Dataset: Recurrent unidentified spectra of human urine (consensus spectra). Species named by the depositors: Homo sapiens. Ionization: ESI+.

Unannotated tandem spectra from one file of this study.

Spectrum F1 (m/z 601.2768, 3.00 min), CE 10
'601.2761': 999

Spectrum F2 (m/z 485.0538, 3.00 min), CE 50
'221.9899': 110 | '240.0003': 999
'258.0108': 800 | '266.0158': 50
'272.0261': 24 | '283.0424': 21
'284.0266': 48 | '291.9952': 87
'309.0218': 206 | '310.0058': 123
'327.0324': 278

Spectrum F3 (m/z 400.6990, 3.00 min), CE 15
'133.0611': 999 | '167.0565': 264
'187.0714': 75 | '214.9868': 68
'225.0372': 133 | '225.1230': 54
'232.9970': 70 | '241.1205': 55
'267.0184': 283 | '275.0240': 96
'279.0191': 57 | '285.0285': 82
'293.0338': 64 | '295.0123': 503
'313.0237': 427 | '355.0338': 164
'355.0742': 58 | '373.0009': 78
'373.0444': 337 | '373.0872': 76
'383.1566': 88 | '391.6913': 54

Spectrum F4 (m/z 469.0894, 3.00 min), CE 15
'293.0570': 754 | '469.0891': 999

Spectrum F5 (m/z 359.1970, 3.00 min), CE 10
'359.1969': 999

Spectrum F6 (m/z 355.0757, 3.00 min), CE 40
'56.9649': 23 | '57.0700': 25
'73.0286': 20 | '73.0471': 116
'84.0810': 44 | '91.0577': 201
'99.9663': 21 | '116.9862': 34
'136.0623': 31 | '144.9812': 23
'169.8915': 22 | '178.0868': 25
'179.0820': 29 | '180.9942': 20
'218.9058': 21 | '223.0331': 999
'249.9048': 22 | '268.9789': 50
'285.0109': 137 | '323.2437': 22

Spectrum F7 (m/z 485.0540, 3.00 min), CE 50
'85.0285': 37 | '97.9914': 25
'100.0757': 22 | '116.0021': 47
'134.0126': 49 | '145.0974': 36
'208.0278': 20 | '221.9897': 120
'240.0002': 999 | '258.0107': 751
'284.0260': 25 | '291.9949': 54
'309.0211': 45 | '310.0058': 67
'327.0321': 49

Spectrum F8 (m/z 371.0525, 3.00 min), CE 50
'56.9648': 212 | '97.9913': 51
'124.0506': 59 | '154.0288': 68
'179.0240': 29 | '180.0080': 38
'197.0345': 21 | '198.0186': 63
'205.0033': 64 | '223.0138': 273
'241.0244': 999 | '259.0350': 356

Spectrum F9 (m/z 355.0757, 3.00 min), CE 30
'73.0471': 65 | '91.0577': 86
'136.0619': 22 | '178.0867': 49
'179.0901': 93 | '223.0330': 999
'233.0962': 21 | '234.0995': 58
'269.0224': 27 | '285.0106': 97

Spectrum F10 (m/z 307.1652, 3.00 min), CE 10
'306.9770': 7 | '307.0408': 6
'307.0705': 37 | '307.1652': 999

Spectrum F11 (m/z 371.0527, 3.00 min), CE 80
'56.9649': 999 | '74.9755': 56
'97.9915': 188 | '116.0021': 71
'124.0507': 22 | '140.0133': 22
'154.0289': 63 | '179.0242': 25
'198.0187': 22 | '223.0141': 23
'241.0246': 50

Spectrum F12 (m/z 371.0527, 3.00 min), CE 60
'56.9649': 999 | '74.9756': 91
'84.0809': 32 | '97.9915': 316
'116.0021': 127 | '124.0507': 114
'140.0132': 37 | '154.0289': 202
'167.0241': 47 | '172.0394': 50
'179.0241': 98 | '180.0082': 67
'197.0347': 66 | '198.0187': 118
'205.0034': 105 | '216.0294': 31
'222.9720': 29 | '223.0140': 332
'225.0468': 43 | '241.0245': 985
'243.0575': 65 | '259.0351': 341

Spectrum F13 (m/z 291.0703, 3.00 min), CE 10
'291.0704': 999

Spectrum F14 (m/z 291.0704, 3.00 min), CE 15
'291.0704': 999

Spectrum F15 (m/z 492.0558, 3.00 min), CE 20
'167.0564': 35 | '271.9953': 27
'283.9954': 26 | '295.9957': 35
'314.0094': 21 | '325.0081': 85
'326.0068': 361 | '343.0191': 66
'344.0169': 999 | '358.0326': 27
'360.0130': 41 | '378.0236': 115
'492.0563': 526

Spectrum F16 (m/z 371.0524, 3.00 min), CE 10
'114.0657': 5 | '133.0855': 5
'167.0560': 9 | '194.0809': 5
'205.0053': 8 | '205.0242': 12
'227.1274': 6 | '229.0481': 6
'255.0648': 7 | '271.0375': 5
'310.9712': 9 | '311.0658': 12
'346.0570': 11 | '352.0232': 11
'353.0275': 14 | '354.0607': 35
'355.0694': 12 | '371.0528': 999

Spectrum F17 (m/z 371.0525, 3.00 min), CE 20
'89.0589': 20 | '124.0499': 15
'133.0853': 18 | '167.0558': 17
'194.0807': 35 | '194.1168': 27
'205.0042': 19 | '223.0133': 89
'238.9856': 15 | '241.0240': 411
'259.0346': 195 | '265.0226': 17
'271.0532': 34 | '327.0632': 25
'328.0463': 79 | '345.0730': 103
'346.0570': 667 | '347.0598': 53
'352.0224': 21 | '354.0610': 24
'364.0675': 145 | '371.0524': 999

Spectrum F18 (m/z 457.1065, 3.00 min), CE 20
'281.0746': 999 | '414.9857': 26
'457.1060': 559

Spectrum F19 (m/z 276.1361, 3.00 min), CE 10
'100.1120': 319 | '101.1153': 12
'184.0523': 7 | '220.0735': 14
'276.1362': 999

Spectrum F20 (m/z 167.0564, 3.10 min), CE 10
'84.9597': 10 | '120.0808': 24
'167.0561': 999

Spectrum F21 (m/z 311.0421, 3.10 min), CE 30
'84.9600': 310 | '98.9870': 85
'101.9866': 52 | '102.9706': 96
'116.9976': 159 | '120.9812': 53
'135.0081': 140 | '141.0743': 50
'144.9924': 270 | '150.0553': 151
'151.0588': 188 | '163.0030': 263
'171.0227': 62 | '223.0143': 155
'241.0250': 999 | '241.9849': 64
'251.0095': 195 | '259.0357': 371
'259.9954': 139 | '265.1592': 108
'269.0201': 168 | '283.1703': 53

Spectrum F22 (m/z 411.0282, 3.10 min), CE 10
'178.2278': 8 | '183.0514': 46
'235.1079': 24 | '320.0070': 6
'385.0482': 11 | '393.0120': 8
'393.0656': 24 | '411.0277': 999

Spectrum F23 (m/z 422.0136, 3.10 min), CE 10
'404.0458': 8 | '422.0140': 999

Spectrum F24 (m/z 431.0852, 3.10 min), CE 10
'167.0572': 36 | '320.9200': 21
'371.0526': 999 | '389.0630': 699
'390.0237': 250 | '408.0342': 28
'431.0842': 171

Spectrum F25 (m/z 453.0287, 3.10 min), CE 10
'183.0518': 8 | '191.0510': 7
'270.0047': 10 | '271.0078': 8
'285.9722': 11 | '303.9805': 32
'321.9910': 14 | '373.0485': 9
'391.0915': 9 | '409.0924': 17
'453.0288': 999

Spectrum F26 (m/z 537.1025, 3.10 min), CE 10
'167.0567': 29 | '371.0526': 152
'389.0630': 999 | '407.0741': 50
'537.1030': 38

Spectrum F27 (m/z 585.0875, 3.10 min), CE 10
'249.1394': 21 | '394.7219': 22
'403.0424': 999 | '421.0531': 270
'585.0880': 38

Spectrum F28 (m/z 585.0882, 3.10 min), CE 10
'74.9855': 28 | '79.0787': 28
'138.9141': 26 | '152.0711': 33
'243.1133': 28 | '247.1124': 21
'283.9420': 30 | '288.0304': 26
'304.1175': 25 | '342.1548': 30
'356.0550': 29 | '358.9898': 27
'362.3818': 27 | '382.0221': 29
'403.0130': 43 | '403.0432': 999
'421.0538': 316 | '422.3544': 25
'432.7119': 28 | '491.2537': 24
'528.8569': 26 | '585.0862': 50

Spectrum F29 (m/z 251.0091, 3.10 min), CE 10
'84.9599': 22 | '205.0043': 10
'223.0141': 34 | '241.0247': 180
'251.0091': 999

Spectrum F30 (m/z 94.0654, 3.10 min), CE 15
'93.9463': 7 | '93.9598': 7
'94.0291': 6 | '94.0654': 999

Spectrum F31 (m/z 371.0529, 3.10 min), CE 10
'133.0861': 7 | '189.0385': 8
'205.0061': 13 | '205.0335': 21
'346.0575': 12 | '371.0524': 999

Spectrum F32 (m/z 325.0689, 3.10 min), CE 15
'93.0368': 22 | '114.0664': 26
'142.9389': 104 | '159.0191': 33
'169.1339': 107 | '223.0148': 22
'241.0248': 44 | '259.0116': 125
'259.0352': 23 | '265.0367': 166
'266.0200': 32 | '266.9806': 38
'277.0222': 37 | '279.0456': 22
'283.0467': 999 | '283.0640': 217
'283.9792': 26 | '284.0079': 32
'284.9905': 40 | '301.0574': 258
'301.0749': 42 | '302.0171': 79

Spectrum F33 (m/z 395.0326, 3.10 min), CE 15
'106.1005': 6 | '141.0761': 6
'167.0563': 30 | '176.0312': 6
'183.0514': 8 | '205.0331': 14
'219.0378': 71 | '219.0631': 6
'244.0927': 11 | '268.0925': 14
'297.0042': 6 | '307.7664': 5
'311.1600': 6 | '334.9465': 18
'343.9036': 6 | '351.0490': 8
'352.9567': 9 | '367.0319': 7
'369.0580': 8 | '377.0427': 8
'377.0691': 25 | '395.0327': 999

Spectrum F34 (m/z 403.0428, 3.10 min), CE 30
'183.0516': 31 | '220.9986': 36
'239.0092': 203 | '257.0197': 999
'275.0303': 673 | '295.0467': 27
'303.0156': 39 | '321.0260': 184
'333.0261': 49 | '335.0416': 27
'339.0365': 100 | '346.0211': 106
'351.0366': 231 | '359.0530': 28
'364.0318': 308 | '369.0472': 193
'372.0010': 20 | '377.0635': 36
'378.0478': 39 | '382.0425': 55
'390.0114': 63 | '403.0434': 419

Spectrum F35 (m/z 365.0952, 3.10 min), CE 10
'183.0511': 999

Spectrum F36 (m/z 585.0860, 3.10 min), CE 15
'60.9989': 57 | '85.0245': 62
'116.8996': 52 | '134.9529': 35
'178.2260': 100 | '183.0515': 71
'245.0302': 57 | '258.2953': 63
'280.7014': 69 | '319.1058': 71
'367.6975': 61 | '371.7849': 51
'403.0420': 999 | '421.0525': 331
'504.3176': 60 | '521.0768': 64
'557.8766': 62 | '565.6801': 63
'583.1899': 62

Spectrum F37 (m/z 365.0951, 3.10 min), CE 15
'183.0512': 999

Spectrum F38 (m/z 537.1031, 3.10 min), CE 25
'167.0566': 47 | '205.0063': 26
'241.0249': 37 | '345.0732': 22
'346.0576': 113 | '371.0523': 999
'389.0627': 539

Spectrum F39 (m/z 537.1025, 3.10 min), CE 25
'167.0565': 68 | '200.1400': 23
'205.0055': 28 | '223.0142': 58
'228.1349': 29 | '241.0249': 170
'259.0359': 94 | '328.0464': 32
'345.0737': 25 | '346.0576': 203
'364.0683': 66 | '371.0526': 999
'389.0628': 662

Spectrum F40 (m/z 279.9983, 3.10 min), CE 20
'134.0605': 49 | '149.0238': 43
'150.0269': 23 | '226.0012': 100
'228.9870': 243 | '239.0090': 51
'252.0029': 69 | '254.9816': 138
'256.9821': 243 | '257.0198': 321
'270.0137': 62 | '272.9922': 121
'274.9926': 999 | '275.0300': 229
'280.0011': 61

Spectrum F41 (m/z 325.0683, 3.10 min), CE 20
'93.0368': 92 | '142.9386': 42
'149.0711': 74 | '159.0193': 58
'169.1336': 140 | '177.0298': 37
'223.0137': 58 | '240.0406': 81
'241.0247': 364 | '258.0514': 50
'259.0112': 202 | '259.0348': 162
'265.0366': 137 | '266.0199': 107
'266.9804': 40 | '277.0218': 75
'282.9977': 36 | '283.0467': 999
'283.9810': 32 | '284.0306': 31
'284.9899': 70 | '301.0570': 320

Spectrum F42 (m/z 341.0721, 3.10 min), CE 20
'183.0514': 999 | '239.0089': 36
'249.0620': 111 | '256.0130': 21
'256.0356': 52 | '256.9965': 38
'257.0194': 207 | '274.0459': 21
'275.0061': 311 | '275.0301': 84
'275.9897': 27 | '277.0569': 45
'281.0309': 190 | '293.0168': 75
'295.0677': 42 | '299.0413': 449
'300.0014': 34 | '313.0776': 24
'317.0521': 60 | '318.0117': 51
'323.0624': 33 | '341.0730': 154

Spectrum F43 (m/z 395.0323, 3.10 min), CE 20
'167.0564': 57 | '176.0317': 25
'183.0513': 35 | '205.0331': 32
'212.9361': 18 | '219.0378': 159
'231.0173': 17 | '254.9817': 26
'265.0054': 18 | '268.0930': 64
'321.0273': 20 | '322.0995': 17
'326.0470': 18 | '334.9476': 70
'344.0589': 16 | '351.0490': 35
'352.9581': 36 | '369.0540': 41
'370.0388': 30 | '377.0409': 23
'377.0703': 47 | '395.0329': 999

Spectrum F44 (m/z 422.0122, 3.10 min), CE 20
'114.0663': 21 | '114.1205': 21
'129.1019': 24 | '152.0703': 51
'178.2259': 41 | '222.0051': 21
'223.0041': 34 | '224.0001': 58
'241.1543': 40 | '246.0743': 35
'246.1119': 23 | '254.9928': 24
'265.0032': 32 | '282.0178': 25
'319.9528': 41 | '338.2077': 101
'361.9738': 75 | '368.2177': 42
'381.0304': 25 | '386.2279': 50
'404.2383': 33 | '422.0136': 999

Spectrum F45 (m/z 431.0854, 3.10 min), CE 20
'98.9839': 24 | '167.0561': 29
'183.0506': 32 | '208.9534': 26
'227.0152': 55 | '248.9798': 25
'248.9968': 72 | '251.0917': 70
'273.0750': 21 | '301.0562': 23
'346.0571': 25 | '371.0522': 189
'389.0624': 999 | '390.0251': 91
'407.0723': 45 | '408.0337': 47

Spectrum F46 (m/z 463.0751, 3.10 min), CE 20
'80.0250': 36 | '204.1951': 39
'301.3203': 31 | '332.1601': 38
'335.9984': 41 | '349.1877': 66
'358.3748': 38 | '364.2118': 22
'382.4166': 36 | '385.1868': 54
'403.0422': 999 | '408.7187': 38
'411.9783': 37 | '421.0527': 370
'427.0216': 44 | '439.8447': 41
'445.2206': 39 | '446.2028': 58

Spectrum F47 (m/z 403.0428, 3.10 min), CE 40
'143.0131': 25 | '199.9982': 35
'220.9986': 21 | '239.0091': 238
'257.0197': 999 | '271.0355': 21
'275.0304': 290 | '321.0260': 39
'351.0365': 22

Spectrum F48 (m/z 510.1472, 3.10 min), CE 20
'152.0708': 999 | '328.1029': 42
'384.0597': 21

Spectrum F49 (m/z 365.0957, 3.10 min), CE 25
'183.0513': 999

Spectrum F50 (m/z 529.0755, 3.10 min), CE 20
'173.0920': 208 | '183.0512': 103
'191.0227': 227 | '233.0331': 734
'243.0180': 86 | '259.0124': 391
'261.0282': 93 | '277.0235': 253
'295.0343': 136 | '313.0456': 999
'319.0336': 663 | '331.0550': 223
'339.0244': 109 | '346.0023': 111
'347.0038': 145 | '347.0290': 88
'355.0560': 113 | '357.0357': 180
'364.9765': 61 | '381.0361': 67
'413.0620': 63 | '441.0565': 456

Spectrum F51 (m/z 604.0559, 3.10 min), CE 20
'178.2262': 21 | '183.0514': 32
'204.0871': 67 | '421.0155': 62
'422.0132': 999

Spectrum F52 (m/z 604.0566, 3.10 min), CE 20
'178.2260': 28 | '183.0510': 33
'186.0760': 27 | '204.0866': 104
'421.0149': 64 | '422.0131': 999

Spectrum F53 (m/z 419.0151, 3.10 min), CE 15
'133.0610': 9 | '419.0147': 999

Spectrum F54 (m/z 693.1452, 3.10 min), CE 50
'56.9645': 21 | '98.9751': 48
'110.9751': 42 | '116.9857': 31
'126.9700': 49 | '128.9857': 65
'144.9806': 138 | '146.9962': 36
'162.9912': 101 | '190.0174': 23
'208.0279': 999 | '226.0385': 524
'236.0229': 54 | '250.0386': 176
'254.0335': 21 | '262.0386': 54
'278.0335': 289 | '286.0386': 26
'296.0442': 26 | '304.0492': 32
'306.0285': 27

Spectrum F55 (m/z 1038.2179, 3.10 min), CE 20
'75.9223': 26 | '152.0711': 36
'178.2150': 47 | '180.0991': 26
'226.0009': 83 | '268.0116': 74
'271.1607': 26 | '296.0064': 46
'358.7751': 27 | '382.0223': 32
'384.0231': 999 | '402.0339': 441
'534.7703': 25 | '535.0873': 211
'578.3707': 25 | '631.0565': 27
'710.4380': 25 | '732.1842': 33
'760.5170': 26 | '814.1003': 26
'816.1246': 27 | '817.7357': 26

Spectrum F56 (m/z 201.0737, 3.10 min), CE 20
'86.0966': 11 | '115.9794': 8
'116.9749': 23 | '131.9743': 13
'132.9697': 37 | '137.9644': 19
'140.9778': 11 | '155.9750': 33
'156.9828': 19 | '158.0042': 9
'158.9883': 382 | '159.9461': 12
'159.9691': 9 | '160.9647': 25
'174.9932': 8 | '177.9567': 34
'178.9753': 8 | '182.9994': 42
'183.1210': 14 | '201.0737': 999

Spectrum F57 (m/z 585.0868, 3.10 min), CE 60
'56.9649': 27 | '143.0129': 22
'174.0188': 22 | '205.0135': 22
'218.0087': 70 | '236.0191': 30
'257.0195': 171 | '275.0301': 999
'289.0458': 28

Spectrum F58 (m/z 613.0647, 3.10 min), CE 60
'116.0020': 25 | '128.9861': 24
'144.9808': 38 | '162.9911': 23
'164.9862': 23 | '179.9969': 91
'180.9809': 44 | '182.9967': 44
'196.0283': 22 | '198.0076': 68
'198.9915': 93 | '206.0125': 139
'208.0282': 262 | '222.0074': 94
'224.0231': 821 | '226.0387': 101
'240.0180': 80 | '242.0337': 999
'260.0442': 43 | '278.0338': 26
'303.9798': 110 | '321.9899': 26

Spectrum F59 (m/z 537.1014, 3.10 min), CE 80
'56.9649': 999 | '74.9754': 91
'84.0442': 36 | '92.9858': 26
'97.9914': 250 | '116.0020': 127
'124.0506': 92 | '154.0288': 179
'167.0239': 38 | '170.0235': 32
'172.0391': 59 | '179.0239': 92
'180.0081': 44 | '197.0347': 40
'198.0186': 96 | '205.0032': 54
'216.0290': 39 | '223.0136': 208
'241.0243': 715 | '243.0569': 53
'257.0189': 27 | '259.0347': 385

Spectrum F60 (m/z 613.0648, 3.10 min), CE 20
'285.9696': 27 | '303.9801': 195
'321.9907': 74 | '366.0499': 63
'384.0605': 85 | '437.0329': 999
'533.1083': 99
